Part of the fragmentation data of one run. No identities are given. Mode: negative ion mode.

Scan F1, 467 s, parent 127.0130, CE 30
82.0279  36; 84.0435  11; 85.0276  8; 86.0227  6; 101.8740  5; 116.0636  5; 127.0131  100

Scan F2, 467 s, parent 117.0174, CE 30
59.0121  5; 72.0072  5; 73.0277  100; 74.0229  8; 74.0310  3; 99.0069  9; 99.9239  11; 117.0174  20

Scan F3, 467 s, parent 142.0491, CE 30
99.0432  9; 100.0386  7; 123.9003  5; 142.0490  100

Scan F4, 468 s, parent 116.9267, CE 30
59.0121  6; 72.0071  3; 73.0277  100; 74.0229  6; 74.0309  3; 99.0069  9; 99.9240  12; 116.9266  92

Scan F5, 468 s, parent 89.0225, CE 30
60.9913  57; 71.0121  4; 87.0065  2; 89.0225  100

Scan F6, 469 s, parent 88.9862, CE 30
59.0119  3; 60.9913  100; 71.0120  6; 87.0069  5; 88.9862  56

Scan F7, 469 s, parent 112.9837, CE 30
68.9938  100; 69.0328  30; 85.0276  23; 112.9837  3

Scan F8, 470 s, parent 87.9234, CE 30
60.9913  100; 71.0121  4

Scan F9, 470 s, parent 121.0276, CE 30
66.0330  1; 94.0279  17; 108.0197  1; 121.0276  100

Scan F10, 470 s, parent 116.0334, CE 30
59.0121  6; 72.0437  4; 73.0277  100; 74.0228  4; 88.0386  3; 98.0230  5; 99.0069  9; 99.9239  17; 116.0334  14

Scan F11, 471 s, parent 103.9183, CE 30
59.0120  3; 72.9913  6; 74.0228  1; 75.0069  6; 87.9234  3; 103.9183  100

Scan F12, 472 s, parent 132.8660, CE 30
71.0120  1; 92.0235  7; 107.0344  33; 115.0019  4; 115.9189  3; 132.8660  100

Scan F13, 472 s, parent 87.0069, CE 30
51.6312  2; 59.0120  2; 68.1697  2; 69.0933  9; 70.4872  2; 83.2788  2; 87.0069  100

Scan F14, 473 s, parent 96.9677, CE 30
78.9572  100; 96.9678  18

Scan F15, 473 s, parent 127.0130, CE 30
82.0280  26; 84.0435  10; 86.0230  11; 127.0129  100

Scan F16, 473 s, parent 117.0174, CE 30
59.0121  4; 72.0072  6; 73.0277  100; 74.0229  8; 74.0309  3; 99.0069  8; 99.9238  13; 117.0174  25

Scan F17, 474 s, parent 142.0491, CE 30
69.8858  10; 97.8618  4; 99.0430  8; 123.8996  6; 142.0491  100

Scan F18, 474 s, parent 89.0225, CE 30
60.9913  66; 71.0120  2; 89.0226  100

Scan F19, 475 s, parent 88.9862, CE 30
59.0120  3; 60.9913  100; 71.0121  6; 87.0069  6; 88.9862  58

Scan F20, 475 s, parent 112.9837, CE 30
68.9600  6; 68.9939  100; 69.0328  24; 85.0276  15; 112.9842  5

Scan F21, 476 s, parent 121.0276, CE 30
66.0330  1; 94.0280  17; 108.0196  1; 121.0276  100

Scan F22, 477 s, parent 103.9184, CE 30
59.0120  2; 72.9913  8; 75.0070  8; 87.9233  3; 103.9183  100

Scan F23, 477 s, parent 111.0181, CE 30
67.0172  1; 67.0284  1; 68.0124  1; 70.0277  1; 78.9573  1; 83.0482  1; 111.0181  100

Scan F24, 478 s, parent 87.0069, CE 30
59.0120  4; 69.0928  3; 69.0961  4; 87.0069  100

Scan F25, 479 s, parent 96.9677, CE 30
78.9572  100; 96.9678  19

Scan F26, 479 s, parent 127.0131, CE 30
82.0281  34; 83.0484  6; 84.0435  7; 102.1094  5; 127.0131  100

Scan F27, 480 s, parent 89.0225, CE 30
50.9606  1; 59.0119  1; 60.9913  24; 71.0119  2; 83.9741  1; 87.0069  2; 89.0225  100

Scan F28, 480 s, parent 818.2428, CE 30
135.0293  20; 150.0403  23; 267.0724  100; 268.0756  7; 282.0832  48

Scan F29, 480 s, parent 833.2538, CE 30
135.0293  6; 150.0403  39; 151.0243  4; 267.0724  38; 282.0832  100; 283.0666  6; 283.0888  4

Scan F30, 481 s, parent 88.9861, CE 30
59.0121  13; 60.9913  100; 71.0120  24; 87.0069  18; 88.9862  60

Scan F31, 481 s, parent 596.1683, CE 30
78.9574  84; 79.9207  21; 96.9676  89; 134.0455  33; 143.0450  28; 149.1738  21; 150.0389  29; 267.0719  43; 282.0819  29; 306.0744  100; 328.0450  42; 351.3927  22

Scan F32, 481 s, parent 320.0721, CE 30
61.9866  100; 150.0405  9; 195.0049  5; 282.0835  11

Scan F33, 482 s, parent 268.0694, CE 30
67.9626  4; 135.0294  100; 136.0336  78

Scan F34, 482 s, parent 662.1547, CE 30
78.9572  96; 96.9678  22; 125.0338  5; 128.0334  9; 143.0445  5; 146.0804  5; 254.0771  5; 272.0878  4; 275.1059  14; 277.1213  7; 286.0490  4; 309.0935  31; 355.0720  5; 357.0876  36; 389.0596  55; 390.0623  5; 533.1121  4; 564.1781  9; 644.1450  5; 662.1547  100

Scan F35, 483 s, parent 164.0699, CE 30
72.0073  29; 147.0433  100; 148.0466  8; 164.0699  75

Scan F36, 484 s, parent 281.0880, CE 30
133.0136  5; 135.0294  4; 150.0403  100; 281.0880  8

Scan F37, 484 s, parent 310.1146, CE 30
127.9421  4; 133.0137  5; 178.0717  100; 179.0757  5; 220.0052  25; 238.0159  5; 263.9953  9; 282.0059  13; 310.1145  82

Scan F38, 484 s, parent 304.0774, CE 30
61.9866  100; 78.9572  14; 125.0337  5; 128.0335  5; 135.0294  4; 267.0714  7

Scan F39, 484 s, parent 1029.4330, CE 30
82.0408  4; 83.0120  11; 85.0388  14; 87.0069  5; 88.0385  23; 126.0541  3; 142.0491  19; 187.1071  7; 266.1498  5; 355.1973  51; 356.2008  5; 738.3392  100; 739.3413  21; 1029.4332  20

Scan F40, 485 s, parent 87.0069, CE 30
59.0120  4; 67.9284  4; 67.9323  21; 87.0069  100

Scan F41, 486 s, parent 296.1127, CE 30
101.0225  17; 144.0800  14; 147.0432  13; 149.0589  5; 164.0560  15; 164.0697  100; 165.0733  7; 174.0903  3; 206.0808  25

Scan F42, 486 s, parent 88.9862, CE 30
59.0121  23; 60.9914  100; 71.0120  45; 87.0070  31; 88.9862  53

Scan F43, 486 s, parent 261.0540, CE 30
58.0281  15; 74.0230  35; 87.0545  11; 96.0437  12; 97.0389  16; 99.0545  16; 108.0435  11; 112.0385  24; 112.0750  13; 113.0337  10; 124.0386  16; 127.0494  21; 140.0699  39; 143.0444  11; 152.0337  10; 155.0808  72; 165.0652  50; 183.0759  93; 197.0551  13; 215.0657  17; 227.0659  100; 261.0543  49

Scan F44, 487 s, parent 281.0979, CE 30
61.9866  53; 133.0136  6; 150.0403  100

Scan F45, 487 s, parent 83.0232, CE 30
66.9574  2; 67.9922  3; 83.0232  100

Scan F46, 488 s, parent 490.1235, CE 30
129.9214  31; 148.9398  4; 241.0030  8; 270.0055  17; 271.0136  100; 272.0209  42; 304.0112  8; 490.1249  5

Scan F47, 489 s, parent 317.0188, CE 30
96.9680  6; 99.9238  4; 103.9182  6; 116.9269  12; 129.9214  53; 148.9400  7; 219.1047  4; 241.0023  11; 242.0102  6; 251.9957  4; 269.0099  12; 270.0060  68; 271.0134  93; 271.0927  4; 272.0213  100; 282.0838  4; 300.9989  4; 301.9957  8; 303.0140  24; 304.0120  25

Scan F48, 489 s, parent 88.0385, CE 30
59.0120  17; 60.9914  100; 71.0119  38; 88.0386  38

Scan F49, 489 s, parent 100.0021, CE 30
57.0328  38; 59.0119  4; 71.0117  4; 72.9913  100; 73.0276  15; 100.0021  87

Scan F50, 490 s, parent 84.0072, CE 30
56.9369  19; 57.0328  18; 57.9916  89; 68.9544  28; 69.9953  17; 84.0073  100

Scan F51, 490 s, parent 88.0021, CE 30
59.0121  37; 60.9913  100; 71.0120  59; 72.9914  6; 88.0021  47

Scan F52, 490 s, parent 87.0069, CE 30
59.0120  9; 60.0073  2; 72.9913  1; 87.0069  100

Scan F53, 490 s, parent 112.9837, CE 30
68.9939  100; 69.0328  16; 71.0232  6; 72.0072  7; 85.0277  15; 86.0229  12; 96.0073  16; 112.9836  6

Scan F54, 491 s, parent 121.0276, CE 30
66.0330  1; 79.0285  2; 82.0155  2; 93.0327  1; 94.0280  18; 95.0230  1; 108.0198  1; 121.0276  100

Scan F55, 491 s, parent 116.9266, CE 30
59.0121  6; 72.0072  3; 73.0277  68; 74.0229  5; 74.0310  2; 90.0081  2; 99.0069  6; 99.9240  15; 116.9266  100

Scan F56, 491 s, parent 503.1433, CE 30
74.0229  6; 86.0231  4; 99.0543  4; 128.0334  31; 143.0444  37; 146.0441  6; 152.0698  4; 160.0056  15; 167.0443  3; 177.0324  5; 179.0444  10; 197.0549  4; 210.0870  11; 254.0770  15; 272.0877  29; 288.0648  7; 304.0594  7; 306.0753  100; 307.0779  7; 467.2133  5; 503.1429  9

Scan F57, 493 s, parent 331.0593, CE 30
57.9739  100

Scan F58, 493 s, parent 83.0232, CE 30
66.9573  1; 68.7733  1; 83.0232  100

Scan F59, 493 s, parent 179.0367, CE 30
72.9913  34; 73.0277  1; 75.0069  41; 85.0276  3; 90.9227  1; 103.9182  3; 131.0331  11; 134.9859  4; 179.0366  100

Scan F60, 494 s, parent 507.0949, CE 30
72.0072  5; 99.9236  4; 103.9184  9; 203.0813  8; 213.0107  18; 259.0165  35; 260.0197  4; 275.0119  15; 284.0113  5; 303.0062  17; 321.0169  4; 330.0167  15; 332.0316  5; 461.0904  100; 462.0920  18

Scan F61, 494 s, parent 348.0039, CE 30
87.9234  4; 99.9238  4; 103.9183  14; 118.9419  6; 127.9421  9; 129.9577  9; 162.9318  6; 171.9321  6; 188.0152  7; 213.0105  21; 229.0052  3; 258.0198  11; 259.0163  100; 275.0115  26; 302.0095  8; 303.0060  64; 321.0163  19

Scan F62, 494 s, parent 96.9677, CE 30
78.9572  100; 96.9678  18

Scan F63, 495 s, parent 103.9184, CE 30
59.0121  5; 72.0071  1; 72.9913  9; 74.0228  1; 75.0069  10; 87.9234  2; 103.9183  100

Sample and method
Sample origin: Homo sapiens
Preparation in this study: Cell extracts dried and redissolved in 50% acetonitrile; UPLC HSS T3 column, water/acetonitrile with 0.1% formic acid gradient; Q-Exactive Plus, positive and negative ESI separately, m/z 70-1050.
Genotype: SIRT3 knockdown (shSIRT3)
Method: negative mode, HSS T3 reversed phase
Strain: RKO
Treatment: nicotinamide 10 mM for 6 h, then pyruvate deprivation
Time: 72 h pyruvate deprivation
Material: colorectal cancer cells
Data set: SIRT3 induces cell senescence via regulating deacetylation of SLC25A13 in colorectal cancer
